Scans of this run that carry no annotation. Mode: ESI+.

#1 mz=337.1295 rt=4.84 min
117.0219,311;
150.9834,255;
189.0527,244;
190.1642,233;
229.1649,233;
238.2525,244;
243.2096,255;
249.1067,333;
286.0815,244;
299.2072,233;
303.1253,233;
305.1702,266;
313.2504,399;
316.2875,322;
317.2921,333;
321.1324,277;
321.2001,233;
334.2971,522;
334.7958,255;
335.1799,322;
335.2177,999;
335.3037,388

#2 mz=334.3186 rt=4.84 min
105.0353,121;
106.0408,158;
122.0582,73;
122.9252,64;
137.0976,67;
149.0584,999;
150.0633,367;
151.1520,70;
209.1383,76;
229.2673,70;
237.2316,67;
251.2340,106;
253.1410,70;
279.2293,79;
280.2614,67;
298.2724,134;
302.1741,70;
312.1921,67;
316.1036,70;
316.2827,328;
317.2963,73;
332.3150,137

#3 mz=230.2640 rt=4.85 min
105.0338,463;
114.9683,125;
126.1266,99;
127.0527,114;
128.9466,114;
133.0952,130;
146.9649,99;
149.0593,161;
155.0672,125;
157.1078,135;
159.9691,114;
163.0720,104;
163.9504,135;
164.9408,109;
173.0795,99;
179.0041,99;
197.0886,125;
211.0777,104;
211.1991,114;
212.2371,213;
213.2454,234;
228.2688,999

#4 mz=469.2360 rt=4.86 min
91.0554,221;
105.0674,211;
119.0869,221;
134.1018,221;
147.1166,211;
201.0804,269;
207.1018,211;
207.1391,230;
222.0576,250;
261.1147,259;
267.1565,211;
268.1649,221;
287.1653,250;
335.1050,259;
341.1592,221;
348.0164,211;
353.2209,221;
405.2984,240;
409.1814,999;
410.1914,269;
439.1926,240;
457.2706,221

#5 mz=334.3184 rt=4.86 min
105.0329,487;
109.1038,119;
121.0411,94;
121.0992,102;
149.0353,98;
149.0603,999;
150.0606,303;
151.0610,90;
197.1807,94;
209.1216,115;
226.0723,115;
230.1923,94;
231.1556,111;
246.1266,98;
247.0914,102;
259.1577,94;
267.0558,94;
279.1960,102;
288.2208,98;
297.1458,98;
317.2144,94;
332.3162,913

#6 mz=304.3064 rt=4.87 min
113.0577,66;
121.1015,84;
130.8568,69;
135.1120,66;
137.0905,110;
211.1469,75;
226.2546,72;
227.1077,78;
234.1030,78;
238.2655,69;
250.2526,92;
251.2383,104;
257.2699,75;
263.1451,84;
268.1354,75;
268.2647,820;
269.2595,153;
279.1559,75;
286.2718,999;
287.2797,202;
289.2138,69;
302.7755,81

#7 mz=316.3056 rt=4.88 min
104.1035,95;
105.0323,536;
106.0354,88;
109.0960,88;
113.0585,165;
121.0979,84;
128.1081,88;
134.0833,88;
149.0588,999;
151.0668,84;
155.1087,92;
239.2445,99;
243.1071,95;
251.2009,158;
257.1869,117;
261.0273,95;
280.2639,411;
281.2681,88;
283.1865,84;
297.9721,84;
298.2733,209;
299.2769,125

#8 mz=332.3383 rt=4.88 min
97.0658,41;
98.9847,35;
99.9904,41;
105.0336,118;
105.0693,80;
107.0821,35;
135.1199,44;
142.1293,36;
149.0598,999;
150.0650,91;
151.1153,36;
155.1071,52;
177.0542,41;
188.1270,45;
195.9986,36;
237.0232,38;
262.2590,38;
277.2061,36;
288.1734,38;
293.1221,44;
294.2791,91;
295.2794,58

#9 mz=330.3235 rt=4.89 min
98.9820,184;
105.0343,325;
134.0963,99;
149.0596,999;
150.0552,74;
159.1227,99;
161.0269,81;
163.1099,78;
176.9899,148;
178.9881,113;
251.1939,74;
253.1250,95;
257.0529,74;
279.2314,162;
281.1493,81;
293.2077,127;
293.2684,81;
294.2790,364;
295.2397,102;
295.2798,162;
296.2517,78;
296.2900,78

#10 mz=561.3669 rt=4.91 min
125.0982,255;
139.0741,170;
157.0884,174;
213.1136,540;
227.1310,621;
228.1298,374;
231.1196,289;
245.1390,417;
355.2124,613;
356.2156,220;
369.2277,474;
373.2210,879;
374.2228,158;
387.2392,386;
397.2136,162;
401.2185,999;
402.2200,281;
415.2298,382;
525.3060,934;
526.3204,204;
543.3171,729;
544.3204,297

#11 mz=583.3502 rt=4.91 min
105.0347,550;
107.0863,525;
133.0837,575;
137.0766,525;
186.1199,550;
213.1161,600;
229.0956,575;
234.1152,650;
266.1468,650;
267.1142,550;
279.1694,550;
314.1799,624;
323.1806,924;
333.1969,550;
397.2256,650;
444.1523,624;
470.2218,650;
472.2373,575;
497.1678,674;
571.8154,575;
580.2327,550;
581.3370,999

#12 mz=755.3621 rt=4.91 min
135.1236,538;
143.0848,768;
155.0879,500;
169.0998,711;
184.0713,692;
191.0425,519;
195.1137,634;
198.1254,519;
231.1072,500;
253.1615,999;
282.1471,500;
335.1669,711;
366.1385,557;
370.9707,538;
455.2012,595;
521.3403,519;
601.5499,538;
611.1849,576;
661.7294,519;
667.4031,519;
737.7180,634;
751.3271,557

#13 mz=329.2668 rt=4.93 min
98.9841,109;
105.0343,79;
106.0682,45;
107.0831,48;
121.1023,43;
129.0659,264;
130.0496,447;
131.0493,58;
147.0767,297;
149.0597,999;
158.9999,46;
169.1162,45;
169.1576,41;
176.9940,49;
183.1719,105;
184.1894,43;
199.1708,68;
200.2019,66;
277.2129,73;
294.2826,97;
312.2196,77;
320.1816,43

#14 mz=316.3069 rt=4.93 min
105.0336,195;
106.0367,72;
121.1001,108;
133.0980,95;
139.1116,102;
149.0606,999;
150.0626,197;
154.0945,77;
171.1045,105;
189.1133,90;
250.2500,154;
254.2466,172;
255.2450,79;
262.2549,195;
263.2404,100;
268.2622,82;
274.9895,74;
280.2622,894;
281.2664,123;
298.2733,914;
299.2831,197;
300.2818,102

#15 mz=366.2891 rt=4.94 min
96.0811,121;
117.0713,116;
123.0949,116;
147.0565,106;
150.9272,111;
183.1348,116;
193.1201,116;
208.0757,135;
213.1190,140;
225.0660,121;
229.0475,111;
242.1472,116;
243.0976,111;
279.1494,116;
284.1879,145;
287.2023,121;
289.0956,111;
334.8938,116;
348.2549,999;
349.2159,106;
349.2578,338;
351.2730,145

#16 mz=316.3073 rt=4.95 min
101.0593,57;
105.0340,293;
106.0360,97;
119.0862,53;
121.0980,71;
121.1133,63;
125.0968,55;
149.0590,999;
150.0631,193;
153.1655,77;
179.1478,67;
219.2072,71;
250.2524,69;
251.2290,65;
251.2583,71;
254.2492,173;
255.2521,71;
268.2676,55;
280.2634,741;
281.2672,100;
298.2744,652;
299.2789,177

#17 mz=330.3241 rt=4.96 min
105.0337,139;
109.0976,34;
119.0849,38;
149.0602,582;
150.0613,78;
211.2062,57;
212.2064,48;
228.2328,40;
245.0674,34;
257.1840,45;
264.2696,221;
265.2655,40;
275.2003,41;
277.2144,48;
277.2513,101;
278.2581,44;
294.2786,999;
295.2227,53;
295.2804,131;
296.2847,37;
301.1314,37;
312.2893,120

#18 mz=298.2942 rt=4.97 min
91.0544,63;
101.0598,63;
105.0338,210;
106.0745,73;
119.0855,90;
123.0884,68;
143.0910,65;
163.0753,370;
167.1159,63;
175.1522,78;
195.0481,65;
239.1549,110;
243.1446,63;
250.2479,133;
257.2483,78;
262.2508,63;
278.2126,88;
278.9172,63;
280.2631,999;
281.2660,190;
289.1432,65;
296.2966,68

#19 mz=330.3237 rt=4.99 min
94.0670,60;
105.0335,214;
109.1018,84;
113.0937,68;
120.0806,60;
125.0972,92;
144.0988,65;
145.0574,68;
149.0604,999;
152.1167,110;
174.9838,68;
211.2107,107;
214.1363,63;
230.0554,65;
262.2657,81;
265.2104,71;
277.2121,84;
279.2285,63;
293.2060,71;
294.2785,426;
295.1888,68;
295.2850,157

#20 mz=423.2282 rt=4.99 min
111.0772,404;
122.0692,423;
137.1326,423;
149.0597,999;
155.1007,442;
177.1285,461;
178.1169,480;
193.1230,653;
197.1417,461;
203.0532,519;
225.0154,519;
244.1159,423;
257.0851,461;
270.0992,461;
270.1318,442;
291.1752,461;
309.1644,461;
311.6725,480;
318.1750,500;
321.1503,538;
414.7350,480;
421.2662,941

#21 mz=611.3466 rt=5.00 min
97.1011,489;
106.0355,530;
111.0458,509;
139.0718,489;
171.1234,530;
183.1187,509;
191.1443,489;
227.1285,612;
227.1693,876;
263.2131,571;
280.2601,550;
301.1313,632;
353.2122,530;
365.1296,733;
371.1832,754;
385.2319,612;
555.3011,999;
567.5684,509;
573.3163,713;
609.2769,591;
609.3159,713;
609.3599,509

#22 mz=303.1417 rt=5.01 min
111.0426,318;
111.0772,304;
113.0578,376;
149.1252,318;
153.0892,290;
167.1080,275;
194.1161,347;
205.0839,304;
208.0959,290;
211.0922,304;
231.0499,318;
236.0816,275;
237.0632,376;
243.0639,275;
264.0201,318;
267.1988,362;
282.9259,333;
283.2939,434;
301.1415,999;
301.1761,318;
301.2003,333;
301.3038,290

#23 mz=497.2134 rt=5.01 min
107.0843,473;
123.1325,386;
124.0763,386;
155.0660,386;
181.0904,386;
188.9570,403;
203.1091,403;
207.1362,386;
223.1166,473;
223.1760,386;
225.1108,421;
247.1665,421;
259.0927,684;
261.1100,999;
277.1732,438;
306.1652,438;
333.1535,386;
341.0932,438;
341.2144,421;
363.9279,421;
399.1777,456;
495.3786,456

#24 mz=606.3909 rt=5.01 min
125.0982,214;
139.0732,145;
171.1012,145;
189.1113,114;
213.1110,374;
227.1275,206;
228.1307,122;
261.1111,263;
365.1359,682;
366.1348,149;
383.2079,442;
384.2090,126;
397.2208,183;
401.2160,999;
402.2193,313;
415.2286,515;
416.2357,252;
553.3030,500;
571.3122,659;
572.3152,317;
573.3147,122;
589.3206,320

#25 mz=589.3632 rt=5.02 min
125.0955,244;
213.1143,193;
227.1288,672;
228.1281,263;
245.1402,336;
325.1351,108;
383.2040,634;
384.2109,130;
397.2217,289;
398.2244,149;
401.2169,999;
402.2251,282;
403.2172,111;
415.2310,507;
416.2372,133;
535.2947,231;
553.2983,555;
554.3029,419;
555.3080,155;
571.3087,862;
572.3209,308;
573.3195,244

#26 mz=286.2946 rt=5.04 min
76.9308,10;
95.0878,16;
109.1001,23;
123.1179,16;
135.1190,21;
149.1372,11;
166.0688,10;
179.1797,10;
197.1885,26;
238.2529,160;
239.2589,30;
250.2518,81;
251.2499,24;
267.2506,11;
267.8035,13;
268.2633,999;
269.2662,275;
270.1984,11;
270.2729,32;
273.1528,11

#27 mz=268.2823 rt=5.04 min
97.0991,354;
109.0664,354;
129.0663,338;
141.1283,646;
157.1102,338;
165.0889,338;
166.0944,415;
169.1627,400;
179.1052,338;
179.1478,400;
183.0325,400;
192.0936,431;
198.0750,415;
198.1954,400;
227.2006,338;
233.1518,384;
237.1182,415;
238.2505,754;
241.1241,354;
250.2539,999;
251.1972,661;
259.0748,369

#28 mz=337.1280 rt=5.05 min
77.9421,134;
102.0507,154;
105.0713,173;
123.0045,147;
125.0971,134;
137.0999,141;
149.0984,134;
163.0770,154;
196.2131,173;
211.1499,154;
214.0750,166;
223.0601,160;
239.9709,141;
279.1195,147;
292.1086,173;
301.0932,147;
303.2325,243;
308.1547,141;
316.1388,154;
317.2097,211;
317.9655,147;
335.2162,999

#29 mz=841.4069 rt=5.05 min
95.0481,839;
111.0772,540;
120.0871,520;
135.9639,599;
159.0846,480;
171.1035,480;
181.1045,580;
199.1117,540;
209.1382,520;
228.1301,480;
231.0951,480;
268.1094,520;
271.1652,719;
309.1117,480;
314.2186,500;
466.6974,500;
481.2240,999;
541.2360,699;
554.6733,520;
561.3330,719;
602.2736,680;
661.2977,779

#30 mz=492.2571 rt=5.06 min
105.0322,352;
117.0897,322;
121.1001,102;
145.0645,95;
147.0372,91;
149.0256,91;
149.0602,999;
163.0748,197;
193.0860,515;
194.0856,98;
201.1650,102;
211.0978,208;
262.1110,95;
265.1163,129;
266.1305,98;
333.7342,102;
334.1702,106;
341.1038,386;
342.1083,95;
349.1708,166;
400.1474,125;
475.1942,136

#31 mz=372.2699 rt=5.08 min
207.1052,13;
208.1149,20;
235.1234,63;
236.1302,15;
251.1536,23;
254.2462,16;
269.1156,15;
284.1422,24;
285.1460,16;
311.1513,24;
312.1616,34;
313.1684,17;
327.1822,23;
328.1928,45;
340.1815,136;
341.1866,55;
342.1891,18;
351.3004,12;
356.2133,999;
357.2160,214;
358.2195,23;
360.1846,13

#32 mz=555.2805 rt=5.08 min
93.0707,564;
95.0510,651;
117.0670,977;
123.0804,564;
127.0348,543;
131.0851,738;
132.0902,869;
139.0882,543;
145.1042,564;
173.1330,564;
179.1159,586;
254.2493,564;
261.1053,999;
265.1358,586;
353.2732,543;
367.2485,651;
426.2848,608;
427.6734,673;
495.2151,825;
537.3307,803;
539.3598,847;
548.2632,564

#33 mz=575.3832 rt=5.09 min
107.0862,80;
125.0972,129;
227.1279,603;
228.1318,133;
245.1379,222;
246.1419,96;
261.1082,173;
313.1999,89;
337.1055,211;
365.1364,136;
369.2275,549;
370.2296,123;
387.2381,999;
388.2363,277;
397.2186,172;
398.2303,85;
415.2316,828;
416.2338,78;
539.3220,604;
540.3241,205;
557.3328,668;
558.3397,208

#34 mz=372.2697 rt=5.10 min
93.0707,19;
208.1115,22;
235.1210,49;
236.1338,33;
251.1553,42;
254.2422,22;
271.1376,19;
284.1396,39;
285.1553,23;
311.1602,21;
312.1616,80;
313.1709,21;
315.1782,24;
324.1543,22;
328.1987,111;
329.1973,33;
340.1792,122;
341.1840,77;
356.2133,999;
357.2161,265;
358.2237,32;
370.2945,41

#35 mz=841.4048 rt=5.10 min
97.0992,475;
109.0602,442;
113.0620,540;
131.0872,999;
149.0936,638;
159.0802,409;
161.1056,409;
227.1408,524;
236.0755,458;
245.0891,442;
279.1740,409;
339.1940,557;
361.1682,442;
362.1800,671;
377.2003,622;
476.5289,442;
505.2913,426;
541.2416,590;
570.3333,426;
601.2527,426;
744.3266,688;
837.3920,475

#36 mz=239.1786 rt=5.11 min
92.0607,112;
97.1021,92;
105.0332,820;
123.0480,112;
145.0646,92;
151.1119,100;
161.0346,92;
163.0752,999;
164.0791,150;
170.1028,96;
178.0876,92;
181.1278,92;
182.0575,104;
195.1896,92;
198.1886,92;
201.0325,108;
207.1218,104;
219.0401,100;
221.1146,133;
222.1199,117;
237.1476,96;
237.1887,146

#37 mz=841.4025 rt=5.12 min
91.0544,472;
113.0599,472;
128.0654,436;
143.0862,527;
146.0937,490;
150.1003,527;
151.1202,617;
167.1055,436;
209.1325,581;
220.1331,454;
221.1316,999;
235.1461,454;
264.1558,835;
316.7897,490;
318.2982,708;
427.2871,454;
437.9228,509;
543.2609,509;
583.2924,472;
667.7938,527;
711.6063,454;
722.2960,490

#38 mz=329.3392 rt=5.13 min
99.0424,32;
105.0338,104;
115.0366,33;
123.0442,32;
125.0571,33;
125.9659,32;
131.0002,34;
135.1144,33;
141.0930,33;
149.0604,304;
161.1405,50;
173.1291,30;
234.1031,42;
247.2070,44;
268.2634,999;
269.2651,302;
270.2682,36;
277.2129,36;
279.2331,38;
297.2055,30;
315.1252,30;
327.1170,30

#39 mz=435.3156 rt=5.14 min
91.0525,274;
105.0347,369;
107.0699,274;
107.0863,381;
119.0834,464;
121.0403,999;
126.0976,297;
148.0370,297;
161.0623,274;
190.1148,285;
197.1612,262;
201.1477,285;
216.1834,309;
220.9953,309;
239.1645,274;
247.1195,262;
308.1792,274;
415.2128,369;
416.2518,297;
417.2735,321;
424.7674,274;
432.3198,345

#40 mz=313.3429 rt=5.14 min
98.9712,73;
105.0344,270;
107.0801,79;
119.0523,79;
121.1003,69;
133.1021,82;
143.1052,92;
149.0593,999;
150.0642,119;
154.0945,92;
166.1355,69;
171.0609,76;
173.1266,92;
209.0922,69;
254.2937,79;
258.1956,86;
268.2627,788;
269.2706,138;
277.2160,142;
279.2312,145;
295.2250,162;
311.2241,89

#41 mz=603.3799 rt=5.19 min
107.0837,91;
125.0958,243;
153.0903,57;
227.1277,630;
228.1326,76;
245.1384,60;
323.1880,43;
365.1353,174;
379.2093,40;
397.2235,468;
398.2245,138;
399.2256,43;
415.2331,999;
416.2350,333;
549.3016,74;
550.3141,52;
567.3185,464;
568.3196,157;
569.3199,55;
585.3244,533;
586.3277,174;
603.3809,64

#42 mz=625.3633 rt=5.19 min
95.0859,231;
125.0972,462;
129.0675,134;
135.0775,188;
193.0711,263;
227.1245,296;
228.1268,231;
230.0878,242;
245.0736,150;
309.2099,134;
310.2289,355;
335.2204,177;
337.1028,999;
337.2365,301;
338.1077,172;
339.1096,231;
399.2306,177;
418.2489,188;
439.2233,145;
587.3369,145;
623.2633,134;
623.3841,167

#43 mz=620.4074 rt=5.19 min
97.1041,111;
125.0975,165;
153.0934,147;
227.1277,414;
307.1847,67;
337.1038,310;
337.2394,65;
338.1125,67;
365.1363,145;
397.2186,364;
399.2271,69;
415.2328,999;
416.2360,234;
549.3093,91;
567.3167,457;
568.3165,67;
569.3086,91;
585.3286,466;
586.3280,243;
587.3324,91;
603.3358,193;
605.3239,67

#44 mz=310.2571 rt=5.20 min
95.0491,413;
111.0814,240;
123.0421,202;
129.0958,250;
133.1013,240;
163.1135,211;
165.1237,211;
180.1419,221;
189.0992,221;
207.1380,211;
247.1009,327;
249.8903,211;
266.1729,221;
267.0787,211;
268.2638,605;
273.1824,692;
291.1975,999;
294.1956,375;
294.2744,336;
295.2287,259;
308.1898,211;
308.2317,230

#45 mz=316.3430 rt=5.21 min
105.0326,188;
106.0356,63;
106.0855,61;
143.1529,37;
149.0595,999;
150.0640,152;
163.1508,40;
177.0947,46;
177.1603,37;
189.1184,41;
210.1084,35;
251.1868,38;
263.1197,37;
267.0267,35;
279.0985,37;
279.2307,38;
281.1384,43;
282.2174,38;
283.1935,41;
311.1182,40;
311.6655,38;
314.1519,35

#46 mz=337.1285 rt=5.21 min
95.8805,82;
99.0445,97;
107.0493,86;
109.0997,100;
153.1336,118;
163.1466,72;
166.0894,79;
193.0263,68;
205.0299,72;
215.1441,86;
229.1168,90;
257.1457,79;
270.1416,68;
281.2163,68;
299.1852,72;
304.1266,79;
315.0406,79;
316.7898,72;
319.2897,64;
334.1123,79;
335.1707,75;
335.2194,999

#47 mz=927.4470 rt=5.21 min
105.0694,248;
167.0858,475;
180.0858,234;
206.1045,193;
207.1120,255;
213.1236,234;
221.1298,372;
247.1400,413;
291.9356,207;
365.2119,386;
414.2555,193;
507.2484,255;
567.2625,413;
567.9570,193;
568.2472,262;
728.8781,186;
747.3063,193;
807.3289,186;
823.3038,186;
923.0093,999;
924.0140,207;
924.5066,186

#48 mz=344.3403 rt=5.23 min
95.0867,19;
105.0333,122;
111.1141,19;
120.0798,18;
163.0750,459;
164.0792,48;
221.1135,21;
225.2215,109;
227.1288,22;
242.2486,40;
276.2672,39;
278.2831,128;
279.2874,61;
291.2694,42;
292.2665,20;
306.2814,28;
308.2954,999;
309.2972,268;
310.3039,40;
326.3058,162;
327.3072,37;
342.3018,22

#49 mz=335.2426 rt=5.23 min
95.0878,621;
111.0772,540;
117.0691,837;
141.1214,540;
149.0539,999;
150.1271,594;
151.0615,594;
195.0923,567;
205.0810,540;
205.1294,513;
225.0690,675;
229.0926,567;
243.2064,567;
247.0851,621;
249.0014,648;
266.1857,567;
275.1940,540;
280.2101,513;
280.2434,810;
291.1885,513;
294.2636,702;
323.2342,540

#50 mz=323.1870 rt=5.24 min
102.0447,36;
103.0503,59;
105.0367,34;
124.0519,36;
133.0640,95;
135.1144,36;
151.0745,74;
157.1052,36;
167.0849,36;
176.0813,34;
177.1310,34;
184.1802,37;
186.0982,38;
189.0964,38;
201.0973,43;
255.0964,40;
260.1769,51;
281.1211,75;
291.1953,37;
308.2953,85;
321.1084,999;
321.2030,88

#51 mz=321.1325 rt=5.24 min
95.0142,675;
105.0714,729;
107.0472,675;
121.1008,648;
127.1087,648;
145.0717,621;
151.0739,972;
161.1254,621;
165.0762,648;
177.0902,621;
181.1010,702;
184.0669,621;
187.1466,648;
228.0976,810;
249.1866,702;
258.1252,648;
259.1708,918;
266.0884,621;
277.0778,756;
292.1427,999;
305.2404,756;
319.1840,837

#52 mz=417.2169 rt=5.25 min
95.0704,356;
110.0716,999;
110.9766,389;
119.0843,711;
135.0806,711;
156.0802,423;
171.1323,389;
197.1276,423;
211.1557,389;
223.1314,389;
225.1913,372;
281.1394,372;
285.1876,389;
289.1362,389;
290.1005,423;
301.1381,406;
309.1607,457;
334.6574,406;
381.2228,525;
392.1894,525;
401.1184,389;
415.0749,609

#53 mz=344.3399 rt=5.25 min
92.9633,54;
105.0331,485;
107.0863,54;
108.0761,59;
119.0870,54;
130.0567,64;
146.9287,66;
151.1104,59;
163.0751,999;
164.0813,91;
165.0849,103;
169.0800,54;
208.2163,54;
219.1460,57;
240.8495,57;
261.1527,64;
278.2867,59;
291.2727,98;
308.2929,413;
309.2950,128;
310.2979,57;
326.3029,98

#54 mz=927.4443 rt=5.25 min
109.0643,163;
117.0691,430;
141.0690,357;
142.0802,163;
169.0988,272;
193.1043,206;
195.0840,163;
207.1142,260;
249.1583,224;
305.1895,188;
365.2109,399;
486.2578,176;
565.9626,169;
627.2786,194;
687.3160,248;
688.3019,206;
726.7482,169;
791.0268,176;
809.3577,163;
923.0112,999;
924.0162,236;
925.3669,242

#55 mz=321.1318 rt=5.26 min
101.0630,655;
105.0347,593;
176.0795,687;
203.1127,687;
207.1390,843;
211.1471,593;
235.1386,655;
248.1019,687;
263.8942,593;
267.2411,874;
274.1956,999;
305.0701,468;
305.1694,437;
313.0956,625

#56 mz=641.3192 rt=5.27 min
105.0337,333;
122.0977,360;
127.0527,333;
129.0695,453;
133.0989,360;
141.0682,333;
143.0839,493;
146.1033,333;
157.0996,333;
158.1162,333;
188.1053,373;
199.1467,999;
247.0696,346;
260.1706,373;
337.1029,493;
343.2409,333;
498.2458,333;
503.5453,453;
521.2328,360;
581.2505,400;
625.3831,546;
639.2832,480

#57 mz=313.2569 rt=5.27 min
105.0335,506;
127.1065,211;
149.0606,999;
150.0644,211;
151.1520,179;
163.0759,243;
167.1390,269;
173.1208,147;
179.1416,141;
181.0931,141;
221.1905,147;
221.2230,141;
233.0822,154;
237.1183,141;
255.2328,269;
268.2570,147;
275.1974,192;
277.2170,756;
278.2202,327;
293.2074,263;
295.2273,826;
296.2349,186

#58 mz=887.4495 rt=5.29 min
110.0716,553;
136.0747,510;
155.0670,744;
173.0743,595;
255.2267,553;
257.1552,595;
267.0851,574;
316.2932,702;
316.3271,999;
332.2251,574;
333.1752,638;
467.3163,553;
481.8123,574;
486.2433,531;
697.3690,574;
719.9788,616;
742.3318,553;
867.4097,616;
883.4189,574;
884.4565,574;
885.3696,553;
885.4889,744

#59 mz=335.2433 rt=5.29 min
104.9960,241;
105.0355,578;
107.0452,289;
118.0889,265;
122.0824,265;
137.0836,241;
149.0585,999;
150.0657,530;
177.1602,253;
181.0502,325;
181.1225,253;
208.1102,373;
215.0653,289;
249.0768,265;
255.0934,253;
265.1520,277;
273.1004,289;
294.1307,253;
311.1742,253;
314.2752,313;
333.1317,277;
333.2023,457

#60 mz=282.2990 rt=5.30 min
107.0832,152;
108.0870,183;
109.0975,139;
113.0957,139;
113.8837,145;
121.0993,158;
130.9820,158;
135.1175,221;
149.1325,145;
153.1556,145;
189.1620,158;
193.1201,158;
206.1443,158;
211.2092,196;
228.2357,145;
239.1124,152;
242.0853,158;
244.1002,152;
252.2669,878;
253.2720,246;
264.2697,999;
265.2715,297

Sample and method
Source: Homo sapiens
Mass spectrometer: maXis
Material: skin swab
Title: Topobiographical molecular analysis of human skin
